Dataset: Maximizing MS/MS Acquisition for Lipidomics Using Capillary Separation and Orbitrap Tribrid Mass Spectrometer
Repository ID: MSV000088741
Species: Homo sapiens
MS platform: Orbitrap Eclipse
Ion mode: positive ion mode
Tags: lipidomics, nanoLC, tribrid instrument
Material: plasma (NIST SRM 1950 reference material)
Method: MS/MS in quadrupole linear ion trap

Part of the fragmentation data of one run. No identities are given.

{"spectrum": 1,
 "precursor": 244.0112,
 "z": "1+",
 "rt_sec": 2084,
 "mz": [225.965, 215.951, 197.966, 188.053, 170.070, 161.919, 159.919, 157.989, 129.886, 111.964, 84.901, 83.053, 73.068, 54.904],
 "h": [6, 10, 5, 6, 6, 4, 17, 4, 7, 4, 5, 100, 27, 82]}

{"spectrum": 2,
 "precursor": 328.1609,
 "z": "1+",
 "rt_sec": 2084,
 "mz": [268.086, 239.078, 234.093, 226.893, 224.973, 221.093, 180.028, 174.934, 173.185, 154.110, 111.146, 98.946, 91.018, 88.892, 74.011, 72.959, 70.983, 56.964],
 "h": [9, 100, 8, 6, 35, 98, 7, 6, 8, 8, 10, 28, 12, 6, 6, 11, 7, 22]}

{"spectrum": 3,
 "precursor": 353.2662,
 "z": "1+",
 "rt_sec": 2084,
 "mz": [335.225, 297.213, 271.243, 265.127, 237.158, 139.057, 133.089, 122.952, 111.112, 109.015, 101.058, 100.110, 99.075, 95.111, 83.104, 81.042, 71.015, 56.939],
 "h": [53, 25, 15, 18, 14, 16, 21, 28, 32, 26, 20, 40, 100, 49, 37, 20, 33, 58]}

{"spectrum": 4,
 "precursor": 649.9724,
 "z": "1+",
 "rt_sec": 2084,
 "mz": [589.687, 581.967, 550.616, 549.964, 522.937, 507.967, 466.015, 456.800, 442.684, 439.029, 423.881, 399.680, 396.787, 353.809, 283.106, 265.259, 264.172, 252.197],
 "h": [19, 49, 19, 100, 85, 97, 67, 19, 21, 20, 37, 17, 25, 19, 16, 45, 40, 25]}

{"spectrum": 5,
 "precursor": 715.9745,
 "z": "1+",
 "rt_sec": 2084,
 "mz": [605.020, 591.009, 578.015, 563.860, 541.940, 513.839, 509.943, 482.858, 467.891, 466.774, 440.910, 425.800, 424.812, 399.696, 398.765, 397.680, 383.695, 355.657],
 "h": [31, 27, 65, 22, 23, 39, 100, 28, 52, 16, 18, 63, 13, 16, 31, 12, 73, 22]}

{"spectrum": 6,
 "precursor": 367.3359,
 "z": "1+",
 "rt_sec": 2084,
 "mz": [311.203, 197.043, 159.040, 147.128, 145.035, 133.062, 123.089, 111.111, 109.111, 107.077, 97.101, 95.111, 82.989, 81.034, 71.091, 69.020, 59.000, 57.036],
 "h": [5, 100, 14, 7, 13, 8, 5, 8, 7, 7, 10, 9, 8, 12, 9, 5, 16, 18]}

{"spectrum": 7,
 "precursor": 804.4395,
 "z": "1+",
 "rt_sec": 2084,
 "mz": [745.484, 621.501, 607.472, 599.816, 599.388, 495.336, 427.260, 369.312, 184.104, 146.957, 86.099],
 "h": [26, 100, 5, 6, 4, 8, 27, 5, 21, 17, 10]}

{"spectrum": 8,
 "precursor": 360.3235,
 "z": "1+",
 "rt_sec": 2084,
 "mz": [343.401, 319.223, 305.104, 301.320, 301.018, 261.189, 208.968, 205.127, 185.046, 163.035, 143.167, 129.022, 123.129, 121.089, 109.113, 95.000, 81.047, 57.002],
 "h": [28, 25, 32, 20, 23, 17, 18, 30, 27, 60, 18, 100, 18, 19, 34, 29, 37, 18]}

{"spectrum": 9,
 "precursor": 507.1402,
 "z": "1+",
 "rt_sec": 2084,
 "mz": [491.192, 490.403, 465.728, 454.292, 423.952, 423.404, 415.463, 412.047, 410.736, 403.765, 381.848, 367.307, 354.017, 344.096, 251.167, 243.882, 123.934, 123.006],
 "h": [6, 10, 9, 4, 25, 4, 7, 22, 5, 7, 69, 9, 20, 5, 5, 4, 29, 100]}

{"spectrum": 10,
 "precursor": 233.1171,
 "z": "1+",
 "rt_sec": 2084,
 "mz": [233.117, 215.129, 191.015, 187.006, 178.128, 177.063, 173.051, 163.066, 159.069, 135.075, 131.172, 121.140, 105.008, 95.003, 93.111, 81.042, 69.016, 56.961],
 "h": [100, 13, 14, 11, 8, 17, 11, 13, 9, 8, 10, 8, 12, 9, 11, 12, 8, 38]}

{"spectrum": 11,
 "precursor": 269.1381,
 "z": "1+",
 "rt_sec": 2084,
 "mz": [253.081, 251.997, 228.010, 172.009, 171.046, 167.992, 158.057, 153.940, 111.145, 100.073, 98.996, 98.130, 87.954, 81.001, 71.066, 69.010, 56.959, 55.961],
 "h": [10, 9, 16, 9, 9, 9, 35, 23, 10, 49, 100, 16, 15, 11, 26, 12, 79, 11]}

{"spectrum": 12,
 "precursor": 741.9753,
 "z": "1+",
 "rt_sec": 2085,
 "mz": [699.777, 619.394, 618.881, 536.960, 523.947, 509.777, 494.852, 467.802, 452.787, 439.926, 426.274, 425.778, 424.784, 410.747, 398.928, 382.774, 185.108, 184.070],
 "h": [13, 11, 79, 100, 17, 67, 37, 44, 44, 16, 12, 17, 17, 33, 10, 12, 15, 27]}

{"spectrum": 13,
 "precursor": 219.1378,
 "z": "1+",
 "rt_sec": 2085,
 "mz": [174.049, 172.951, 155.992, 155.137, 154.807, 112.031, 111.093, 101.059, 100.094, 84.100, 83.052, 54.898],
 "h": [11, 4, 22, 4, 4, 17, 11, 6, 100, 5, 4, 7]}

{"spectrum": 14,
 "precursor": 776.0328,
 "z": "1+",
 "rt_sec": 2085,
 "mz": [719.037, 609.049, 581.947, 567.896, 544.892, 517.773, 516.795, 513.949, 512.949, 486.883, 474.543, 471.786, 471.112, 470.663, 444.699, 443.813, 429.127, 402.719],
 "h": [44, 53, 47, 26, 32, 51, 30, 100, 34, 40, 29, 37, 32, 60, 31, 29, 28, 27]}

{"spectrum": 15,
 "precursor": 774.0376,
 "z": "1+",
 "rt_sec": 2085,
 "mz": [772.220, 711.998, 574.940, 538.857, 506.892, 489.952, 464.738, 369.182, 313.109, 299.124, 295.111, 239.055, 225.043, 221.178, 184.006, 166.973, 148.890, 73.012],
 "h": [13, 10, 10, 11, 20, 10, 12, 26, 14, 48, 51, 100, 76, 79, 48, 30, 26, 10]}

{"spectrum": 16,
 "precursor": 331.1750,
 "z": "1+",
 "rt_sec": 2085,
 "mz": [313.330, 271.097, 257.151, 228.962, 176.988, 165.060, 149.047, 107.984, 98.951, 97.037, 95.020, 92.069, 91.101, 85.095, 82.952, 81.081, 71.073, 56.964],
 "h": [14, 37, 15, 38, 11, 8, 10, 16, 100, 8, 10, 11, 11, 8, 7, 16, 8, 22]}

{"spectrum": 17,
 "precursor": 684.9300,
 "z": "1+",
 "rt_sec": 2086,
 "mz": [495.435, 467.457, 439.422, 430.364, 429.878, 429.032, 411.325, 360.108, 359.093, 355.974, 355.103, 211.187, 183.168, 109.078, 95.053, 85.036, 81.063, 71.008],
 "h": [10, 100, 77, 4, 6, 5, 5, 10, 8, 6, 5, 4, 10, 7, 9, 5, 6, 7]}

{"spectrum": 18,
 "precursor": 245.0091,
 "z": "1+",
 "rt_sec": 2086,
 "mz": [228.200, 161.938, 155.027, 147.061, 136.067, 132.150, 123.108, 115.018, 111.023, 101.008, 100.105, 99.045, 97.030, 82.911, 80.930, 73.069, 69.059, 54.934],
 "h": [15, 19, 8, 11, 7, 12, 8, 100, 13, 8, 13, 10, 19, 21, 10, 14, 58, 25]}

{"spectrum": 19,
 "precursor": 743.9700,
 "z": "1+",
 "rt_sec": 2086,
 "mz": [702.008, 620.947, 578.699, 538.951, 511.770, 510.794, 497.230, 496.816, 469.752, 455.166, 454.829, 454.469, 427.654, 426.677, 412.819, 384.652, 356.932, 184.028],
 "h": [13, 83, 17, 100, 72, 12, 18, 42, 33, 16, 30, 18, 33, 8, 54, 14, 9, 43]}

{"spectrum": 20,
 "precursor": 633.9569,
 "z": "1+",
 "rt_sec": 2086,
 "mz": [615.688, 551.942, 524.777, 510.022, 467.779, 440.705, 425.843, 384.663, 383.741, 355.663, 283.296, 282.254, 279.303, 278.332, 267.307, 265.313, 264.316, 253.159],
 "h": [8, 10, 4, 9, 6, 5, 13, 6, 11, 7, 8, 17, 39, 39, 5, 70, 100, 10]}

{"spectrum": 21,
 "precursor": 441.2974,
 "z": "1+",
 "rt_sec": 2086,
 "mz": [385.163, 381.337, 352.095, 341.176, 329.067, 315.076, 265.181, 181.084, 158.954, 153.090, 123.151, 111.102, 98.993, 97.109, 95.101, 83.049, 81.110, 56.925],
 "h": [4, 15, 36, 6, 5, 7, 9, 7, 11, 4, 4, 10, 100, 5, 6, 5, 5, 6]}

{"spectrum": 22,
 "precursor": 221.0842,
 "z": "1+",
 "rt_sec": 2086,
 "mz": [208.954, 176.975, 163.108, 149.021, 107.103, 97.003, 93.121, 91.066, 74.955, 73.035, 56.965],
 "h": [12, 5, 6, 100, 5, 4, 10, 21, 9, 19, 7]}

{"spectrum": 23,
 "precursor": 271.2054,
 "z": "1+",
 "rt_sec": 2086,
 "mz": [253.067, 229.184, 228.818, 215.162, 189.022, 175.195, 154.998, 149.113, 146.980, 142.070, 109.024, 97.022, 87.966, 81.026, 71.008, 68.987, 57.009, 55.031],
 "h": [64, 99, 59, 36, 41, 44, 39, 40, 76, 100, 67, 37, 41, 49, 54, 40, 54, 29]}

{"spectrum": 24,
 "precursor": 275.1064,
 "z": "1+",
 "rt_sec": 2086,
 "mz": [257.297, 201.026, 196.999, 191.014, 175.079, 173.156, 149.071, 147.096, 137.125, 135.070, 123.104, 109.046, 107.124, 104.998, 95.108, 93.109, 81.094, 56.891],
 "h": [24, 9, 47, 10, 11, 10, 14, 12, 9, 12, 19, 15, 12, 100, 16, 9, 9, 14]}

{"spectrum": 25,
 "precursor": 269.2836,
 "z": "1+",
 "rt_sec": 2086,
 "mz": [125.143, 123.155, 98.988, 97.075, 85.002, 83.001, 80.986, 70.995, 68.950, 57.010, 54.971],
 "h": [4, 6, 100, 6, 4, 8, 8, 4, 9, 15, 36]}

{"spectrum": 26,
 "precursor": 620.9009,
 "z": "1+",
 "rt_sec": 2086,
 "mz": [603.666, 539.992, 527.023, 512.790, 498.378, 497.846, 484.685, 470.979, 469.986, 456.287, 455.730, 454.868, 442.682, 414.006, 412.919, 385.839, 266.313, 265.156],
 "h": [26, 100, 31, 73, 16, 48, 33, 21, 28, 13, 62, 15, 19, 43, 27, 24, 20, 12]}

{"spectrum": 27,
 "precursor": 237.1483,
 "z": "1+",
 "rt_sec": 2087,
 "mz": [220.109, 181.031, 179.001, 177.082, 161.190, 159.105, 123.122, 121.087, 109.075, 107.033, 105.068, 96.998, 95.040, 80.961, 68.979, 58.933, 56.984, 55.016],
 "h": [57, 39, 33, 43, 45, 45, 38, 56, 51, 42, 47, 33, 100, 39, 38, 50, 66, 37]}

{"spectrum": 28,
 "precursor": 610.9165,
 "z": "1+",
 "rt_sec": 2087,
 "mz": [514.846, 510.948, 489.966, 468.892, 441.965, 419.988, 384.833, 356.818, 356.143, 355.097, 300.082, 299.268, 284.963, 240.121, 239.075, 221.141, 166.960, 91.102],
 "h": [8, 19, 7, 15, 6, 8, 9, 11, 100, 50, 18, 6, 16, 8, 14, 8, 6, 8]}

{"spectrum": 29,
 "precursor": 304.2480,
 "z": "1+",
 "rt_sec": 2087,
 "mz": [215.263, 142.018, 135.130, 116.930, 112.974, 111.077, 99.048, 81.024, 68.962],
 "h": [5, 4, 4, 8, 18, 100, 17, 8, 45]}

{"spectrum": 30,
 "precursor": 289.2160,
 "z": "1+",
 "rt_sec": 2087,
 "mz": [271.972, 247.084, 243.208, 228.960, 201.109, 191.098, 187.199, 163.109, 161.062, 148.953, 147.067, 123.109, 109.134, 98.988, 95.032, 85.080, 81.089, 56.933],
 "h": [13, 25, 23, 64, 18, 14, 18, 17, 15, 15, 14, 22, 23, 100, 32, 14, 22, 20]}

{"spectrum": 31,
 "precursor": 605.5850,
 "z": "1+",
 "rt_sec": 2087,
 "mz": [605.589, 570.605, 346.332, 299.876, 299.333, 265.296, 225.148, 109.144, 97.105, 95.044, 83.010, 81.109, 71.037, 69.034],
 "h": [46, 77, 100, 4, 77, 19, 4, 5, 7, 11, 6, 10, 4, 5]}

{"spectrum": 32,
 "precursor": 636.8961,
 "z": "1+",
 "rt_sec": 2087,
 "mz": [618.715, 555.000, 538.861, 512.867, 511.802, 496.912, 485.976, 470.767, 443.759, 442.877, 428.908, 400.733, 386.753, 339.259, 337.239, 266.216, 264.324, 250.111],
 "h": [36, 27, 12, 32, 14, 15, 17, 30, 14, 16, 41, 18, 19, 12, 16, 12, 100, 13]}

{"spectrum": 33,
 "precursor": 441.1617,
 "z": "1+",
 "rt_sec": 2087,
 "mz": [398.827, 385.249, 381.301, 370.836, 370.458, 357.028, 354.714, 352.134, 329.113, 315.131, 181.172, 158.939, 135.167, 111.111, 109.120, 99.061, 71.020, 57.045],
 "h": [5, 7, 8, 7, 4, 11, 4, 33, 4, 6, 4, 14, 6, 6, 7, 100, 4, 5]}

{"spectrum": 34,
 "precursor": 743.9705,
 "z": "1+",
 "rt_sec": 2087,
 "mz": [621.879, 620.733, 579.853, 539.834, 539.084, 526.946, 512.898, 512.465, 511.817, 497.865, 496.777, 470.841, 455.710, 428.774, 427.784, 413.718, 385.816, 184.047],
 "h": [28, 6, 8, 16, 6, 9, 23, 5, 8, 15, 6, 8, 11, 10, 7, 10, 7, 100]}

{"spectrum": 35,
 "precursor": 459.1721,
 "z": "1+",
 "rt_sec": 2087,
 "mz": [383.292, 300.152, 299.779, 299.079, 295.927, 240.039, 239.029, 226.066, 225.085, 222.055, 221.142, 168.086, 167.062, 159.034, 150.064, 148.958, 91.024, 72.993],
 "h": [100, 36, 26, 46, 19, 61, 58, 68, 97, 42, 52, 44, 60, 89, 23, 57, 16, 17]}

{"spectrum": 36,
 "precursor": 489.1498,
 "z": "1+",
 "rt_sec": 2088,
 "mz": [471.257, 453.350, 419.217, 418.811, 411.139, 404.751, 400.938, 377.005, 318.958, 252.293, 240.738, 193.173, 123.058, 109.090, 105.018, 95.133, 74.055, 69.101],
 "h": [10, 6, 18, 21, 100, 10, 26, 15, 8, 7, 7, 9, 60, 15, 99, 7, 10, 8]}

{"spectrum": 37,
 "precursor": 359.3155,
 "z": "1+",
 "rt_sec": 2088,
 "mz": [341.221, 270.222, 268.972, 207.036, 163.090, 149.028, 123.075, 109.114, 100.098, 99.077, 97.084, 95.015, 91.078, 85.110, 83.048, 80.961, 71.060, 56.947],
 "h": [10, 20, 5, 6, 5, 5, 7, 12, 39, 100, 6, 12, 13, 8, 5, 7, 11, 8]}

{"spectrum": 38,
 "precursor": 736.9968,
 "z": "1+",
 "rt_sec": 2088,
 "mz": [659.045, 658.712, 620.040, 619.731, 584.934, 554.026, 537.833, 530.017, 525.759, 510.900, 510.449, 486.718, 468.916, 465.368, 441.943, 440.759, 426.710, 91.063],
 "h": [100, 25, 29, 35, 43, 30, 50, 23, 35, 49, 32, 28, 56, 39, 44, 27, 52, 26]}

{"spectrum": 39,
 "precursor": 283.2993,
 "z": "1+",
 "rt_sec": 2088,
 "mz": [142.089, 88.074, 54.950],
 "h": [100, 33, 10]}

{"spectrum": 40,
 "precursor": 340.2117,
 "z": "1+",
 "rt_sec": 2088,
 "mz": [284.128, 276.862, 249.144, 227.104, 213.266, 210.103, 209.009, 182.213, 179.131, 165.098, 110.988, 100.140, 97.128, 95.082, 87.970, 83.100, 56.975, 54.969],
 "h": [55, 44, 100, 48, 50, 67, 45, 37, 32, 47, 34, 76, 53, 37, 67, 38, 96, 34]}

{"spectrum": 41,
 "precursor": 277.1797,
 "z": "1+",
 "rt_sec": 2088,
 "mz": [261.194, 260.167, 236.154, 232.269, 222.234, 221.024, 204.000, 203.067, 180.108, 159.109, 158.036, 157.070, 133.089, 107.102, 101.087, 80.950, 59.979, 56.970],
 "h": [21, 17, 100, 19, 57, 23, 13, 15, 13, 17, 20, 15, 14, 20, 13, 15, 43, 70]}

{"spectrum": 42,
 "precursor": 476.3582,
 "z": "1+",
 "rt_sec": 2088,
 "mz": [381.249, 369.120, 355.021, 313.103, 299.080, 295.058, 285.086, 281.340, 280.938, 238.995, 227.032, 225.040, 221.065, 166.994, 148.985, 117.042, 91.034, 73.019],
 "h": [18, 86, 15, 13, 91, 72, 5, 4, 16, 100, 12, 90, 75, 52, 57, 5, 12, 12]}

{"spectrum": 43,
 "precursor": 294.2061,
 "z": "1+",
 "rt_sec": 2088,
 "mz": [277.130, 276.098, 252.098, 248.173, 238.051, 221.098, 203.127, 179.040, 175.167, 171.126, 165.136, 160.988, 157.002, 123.874, 101.039, 56.985],
 "h": [5, 5, 4, 7, 6, 100, 37, 9, 13, 7, 14, 48, 6, 10, 9, 29]}

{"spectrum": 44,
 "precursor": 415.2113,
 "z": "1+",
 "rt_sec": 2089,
 "mz": [346.086, 345.658, 202.166, 128.987, 120.105, 118.968, 111.040, 90.981, 85.119, 73.992, 70.904],
 "h": [10, 8, 5, 4, 63, 100, 4, 6, 6, 4, 4]}

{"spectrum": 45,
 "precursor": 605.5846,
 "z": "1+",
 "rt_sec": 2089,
 "mz": [588.918, 588.565, 571.648, 570.618, 347.378, 346.362, 340.179, 300.288, 299.220, 266.313, 265.234, 264.226, 254.201, 97.114, 95.073, 82.991, 80.975, 71.062],
 "h": [12, 8, 100, 6, 55, 50, 11, 80, 68, 26, 17, 10, 9, 7, 8, 9, 7, 12]}

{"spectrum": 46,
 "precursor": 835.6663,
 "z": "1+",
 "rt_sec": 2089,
 "mz": [776.651, 652.621, 185.054, 184.041, 146.860, 86.075],
 "h": [36, 62, 14, 100, 8, 12]}

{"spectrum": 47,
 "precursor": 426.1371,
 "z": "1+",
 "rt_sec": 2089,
 "mz": [384.224, 383.697, 369.906, 349.080, 289.061, 271.064, 246.921, 231.093, 229.072, 202.145, 101.061, 100.073, 85.027, 70.963],
 "h": [4, 12, 5, 28, 13, 68, 5, 4, 100, 6, 8, 5, 5, 4]}

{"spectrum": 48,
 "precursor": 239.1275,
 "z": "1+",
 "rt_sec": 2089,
 "mz": [221.175, 211.066, 162.999, 161.061, 148.911, 137.069, 133.112, 123.082, 109.071, 105.014, 95.016, 91.025, 89.053, 82.961, 72.953, 71.020, 69.065, 56.990],
 "h": [100, 9, 12, 12, 13, 16, 21, 21, 13, 26, 14, 52, 30, 10, 53, 13, 21, 32]}

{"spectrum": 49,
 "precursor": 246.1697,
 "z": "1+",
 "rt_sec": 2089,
 "mz": [236.095, 217.917, 190.057, 169.024, 161.885, 151.031, 141.026, 128.873, 123.045, 119.080, 115.065, 114.007, 98.967, 96.992, 82.954, 73.052, 68.998, 54.984],
 "h": [7, 15, 9, 11, 34, 7, 9, 12, 12, 11, 100, 7, 16, 8, 16, 9, 48, 14]}

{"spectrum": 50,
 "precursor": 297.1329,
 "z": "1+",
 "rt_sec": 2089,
 "mz": [283.002, 281.034, 279.185, 228.989, 227.002, 226.015, 225.077, 121.084, 111.079, 97.062, 92.984, 90.981, 85.090, 83.028, 81.002, 72.952, 69.025, 56.915],
 "h": [25, 15, 9, 26, 100, 21, 46, 12, 9, 12, 18, 39, 9, 13, 20, 19, 14, 14]}

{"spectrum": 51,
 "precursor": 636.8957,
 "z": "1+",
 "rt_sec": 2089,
 "mz": [619.637, 601.732, 555.974, 539.797, 528.858, 513.830, 497.962, 485.845, 471.983, 444.083, 401.728, 357.698, 338.196, 313.356, 283.308, 282.163, 265.184, 264.303],
 "h": [17, 17, 22, 16, 18, 21, 14, 17, 40, 13, 13, 23, 16, 14, 17, 14, 35, 100]}

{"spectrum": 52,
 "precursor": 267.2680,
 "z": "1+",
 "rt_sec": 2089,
 "mz": [249.248, 165.046, 151.073, 149.097, 137.087, 133.055, 123.076, 121.164, 119.133, 109.055, 98.999, 97.095, 95.060, 83.068, 81.062, 71.006, 69.003, 56.935],
 "h": [21, 14, 16, 19, 13, 12, 20, 19, 14, 23, 22, 16, 24, 19, 14, 15, 21, 100]}

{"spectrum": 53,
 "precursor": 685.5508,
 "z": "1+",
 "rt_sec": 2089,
 "mz": [570.618, 496.540, 495.556, 495.216, 468.525, 467.395, 440.310, 439.417, 430.157, 412.359, 411.328, 359.955, 359.016, 183.156, 155.115, 95.101, 81.061, 71.074],
 "h": [84, 32, 16, 10, 100, 44, 76, 35, 13, 38, 18, 10, 12, 15, 11, 20, 8, 11]}

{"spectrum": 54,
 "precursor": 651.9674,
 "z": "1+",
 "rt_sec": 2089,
 "mz": [633.645, 615.625, 551.967, 525.061, 524.752, 509.922, 482.812, 467.790, 425.869, 399.678, 383.723, 282.236, 279.237, 278.287, 265.291, 264.297, 253.266, 252.280],
 "h": [32, 9, 49, 14, 11, 41, 12, 19, 21, 8, 14, 13, 12, 9, 72, 100, 10, 9]}

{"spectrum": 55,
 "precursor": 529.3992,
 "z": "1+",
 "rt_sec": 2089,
 "mz": [511.392, 184.053, 104.088, 102.090],
 "h": [17, 100, 66, 12]}

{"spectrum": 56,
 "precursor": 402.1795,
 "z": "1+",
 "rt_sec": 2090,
 "mz": [314.078, 300.077, 299.067, 296.111, 240.093, 239.109, 226.965, 226.006, 225.043, 222.138, 221.106, 171.149, 167.086, 150.004, 149.015, 100.055, 99.030, 73.055],
 "h": [24, 35, 22, 86, 69, 46, 16, 100, 82, 56, 33, 16, 29, 17, 28, 40, 92, 16]}

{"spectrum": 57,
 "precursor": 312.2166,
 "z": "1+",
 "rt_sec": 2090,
 "mz": [295.073, 277.176, 267.112, 249.138, 240.088, 239.000, 231.151, 226.006, 224.793, 222.045, 221.064, 210.123, 193.202, 165.088, 152.963, 91.059, 73.000, 56.966],
 "h": [15, 13, 38, 58, 72, 18, 11, 36, 25, 74, 55, 11, 20, 19, 16, 14, 21, 100]}

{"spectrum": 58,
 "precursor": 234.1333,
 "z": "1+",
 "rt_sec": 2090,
 "mz": [217.134, 216.035, 206.098, 199.168, 192.072, 177.922, 173.081, 164.034, 155.083, 147.061, 128.983, 122.029, 111.068, 101.012, 88.925, 83.057, 56.993, 54.940],
 "h": [96, 5, 13, 6, 9, 5, 100, 7, 78, 11, 12, 7, 57, 16, 11, 11, 14, 8]}

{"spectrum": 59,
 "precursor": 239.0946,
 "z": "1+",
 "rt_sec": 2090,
 "mz": [223.219, 222.043, 212.137, 198.194, 195.043, 180.126, 138.028, 125.089, 121.101, 111.058, 96.112, 95.114, 92.058, 90.897, 74.009, 72.899, 57.029, 54.936],
 "h": [11, 100, 20, 11, 14, 13, 12, 12, 12, 14, 13, 21, 20, 18, 12, 19, 17, 13]}

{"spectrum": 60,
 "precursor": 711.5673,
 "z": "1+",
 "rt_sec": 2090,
 "mz": [655.607, 599.558, 571.258, 570.603, 543.310, 522.466, 521.309, 494.726, 494.332, 493.405, 466.371, 440.341, 439.379, 412.476, 121.051, 95.125, 85.051, 83.102],
 "h": [8, 31, 6, 100, 7, 24, 8, 6, 18, 15, 7, 9, 13, 16, 8, 11, 6, 7]}

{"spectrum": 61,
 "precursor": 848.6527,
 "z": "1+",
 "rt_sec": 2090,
 "mz": [848.646, 789.588, 665.545, 575.487, 300.034, 299.074, 295.200, 239.984, 239.116, 224.902, 222.035, 221.122, 184.096, 183.775, 167.083, 148.956, 85.978, 73.970],
 "h": [42, 10, 8, 5, 7, 8, 7, 6, 16, 16, 5, 8, 100, 8, 10, 6, 8, 4]}

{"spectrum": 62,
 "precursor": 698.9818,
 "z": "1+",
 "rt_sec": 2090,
 "mz": [635.152, 557.152, 556.811, 532.960, 370.090, 369.182, 300.085, 299.013, 295.996, 295.015, 240.003, 239.089, 225.972, 224.969, 222.082, 221.094, 167.009, 148.893],
 "h": [35, 19, 14, 22, 52, 42, 36, 63, 17, 44, 49, 90, 32, 100, 57, 61, 40, 17]}

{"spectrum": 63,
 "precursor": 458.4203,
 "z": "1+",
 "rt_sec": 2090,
 "mz": [423.157, 405.105, 401.344, 361.285, 358.917, 352.189, 308.158, 216.907, 203.021, 199.079, 181.102, 165.052, 153.088, 127.118, 111.016, 109.092, 88.089, 56.920],
 "h": [8, 8, 7, 7, 16, 11, 55, 10, 29, 29, 31, 7, 19, 100, 9, 14, 24, 9]}

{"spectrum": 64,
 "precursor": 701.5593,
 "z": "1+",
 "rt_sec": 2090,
 "mz": [684.924, 354.979, 311.349, 299.056, 296.884, 241.120, 239.077, 185.107, 184.038, 147.087, 132.949, 90.983, 86.086],
 "h": [4, 6, 6, 5, 4, 5, 5, 13, 100, 4, 5, 4, 5]}

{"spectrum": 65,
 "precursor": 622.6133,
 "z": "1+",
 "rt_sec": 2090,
 "mz": [605.727, 604.650, 541.023, 527.984, 513.866, 498.769, 471.897, 456.709, 430.057, 414.811, 402.010, 356.440, 325.355, 285.185, 282.103, 264.299, 236.227, 184.069],
 "h": [6, 18, 10, 7, 18, 17, 14, 18, 7, 11, 5, 6, 6, 7, 14, 100, 17, 6]}

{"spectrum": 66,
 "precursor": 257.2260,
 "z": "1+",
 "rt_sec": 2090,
 "mz": [215.187, 201.036, 183.002, 173.003, 159.030, 145.026, 141.976, 135.938, 133.139, 107.901, 107.122, 95.061, 85.089, 83.107, 81.008, 71.044, 69.021, 57.032],
 "h": [21, 42, 33, 26, 25, 24, 29, 26, 29, 27, 21, 39, 35, 30, 25, 44, 37, 100]}

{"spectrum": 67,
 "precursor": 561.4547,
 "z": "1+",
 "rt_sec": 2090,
 "mz": [531.446, 441.492, 392.910, 309.178, 307.121, 283.088, 279.076, 270.980, 267.025, 254.990, 239.166],
 "h": [16, 4, 5, 7, 100, 21, 14, 17, 24, 6, 9]}

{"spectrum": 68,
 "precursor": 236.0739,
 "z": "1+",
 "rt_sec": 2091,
 "mz": [218.933, 218.023, 194.027, 180.155, 179.120, 171.038, 162.050, 159.104, 140.972, 135.081, 105.091, 104.047, 95.076, 76.947, 58.952, 58.066, 57.007, 55.931],
 "h": [100, 9, 4, 29, 11, 7, 5, 5, 67, 5, 11, 28, 51, 9, 5, 17, 39, 16]}

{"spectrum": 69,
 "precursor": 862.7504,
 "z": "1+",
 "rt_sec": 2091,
 "mz": [803.543, 679.750, 591.669, 589.600, 577.592, 575.503, 563.459, 549.462, 520.590, 502.432, 279.202, 263.249, 237.111, 184.013, 165.143, 135.126, 97.011, 95.064],
 "h": [13, 15, 65, 46, 15, 26, 58, 100, 17, 14, 27, 11, 16, 79, 13, 10, 19, 11]}

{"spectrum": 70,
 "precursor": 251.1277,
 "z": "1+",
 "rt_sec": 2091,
 "mz": [233.072, 195.218, 177.082, 153.081, 148.963, 120.009, 109.124, 98.953, 95.052, 58.896, 56.972],
 "h": [16, 5, 4, 10, 14, 11, 5, 27, 13, 100, 9]}

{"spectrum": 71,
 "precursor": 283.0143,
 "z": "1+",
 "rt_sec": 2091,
 "mz": [142.118, 88.076, 54.933],
 "h": [100, 34, 11]}

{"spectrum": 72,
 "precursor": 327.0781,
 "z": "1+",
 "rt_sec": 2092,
 "mz": [310.267, 283.276, 250.935, 239.026, 233.992, 233.201, 227.121, 224.998, 220.975, 171.983, 154.189, 153.083, 137.088, 135.038, 98.981, 90.986, 73.093, 57.028],
 "h": [7, 5, 5, 100, 7, 5, 7, 29, 76, 5, 5, 4, 5, 5, 23, 10, 8, 11]}

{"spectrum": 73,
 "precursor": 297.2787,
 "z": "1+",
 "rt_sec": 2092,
 "mz": [282.945, 281.085, 229.127, 227.017, 226.008, 225.024, 198.979, 121.078, 111.097, 97.017, 93.054, 91.023, 83.004, 81.081, 73.038, 68.978, 56.974, 54.897],
 "h": [17, 12, 11, 100, 11, 30, 9, 9, 9, 11, 11, 28, 10, 12, 22, 15, 23, 19]}

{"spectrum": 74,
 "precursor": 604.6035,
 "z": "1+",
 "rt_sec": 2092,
 "mz": [586.630, 456.772, 414.683, 401.700, 345.391, 340.254, 299.193, 282.311, 266.078, 264.253, 252.124, 236.257, 97.021, 81.056, 79.053, 67.043],
 "h": [10, 9, 9, 5, 8, 5, 10, 21, 4, 100, 5, 16, 7, 5, 5, 6]}
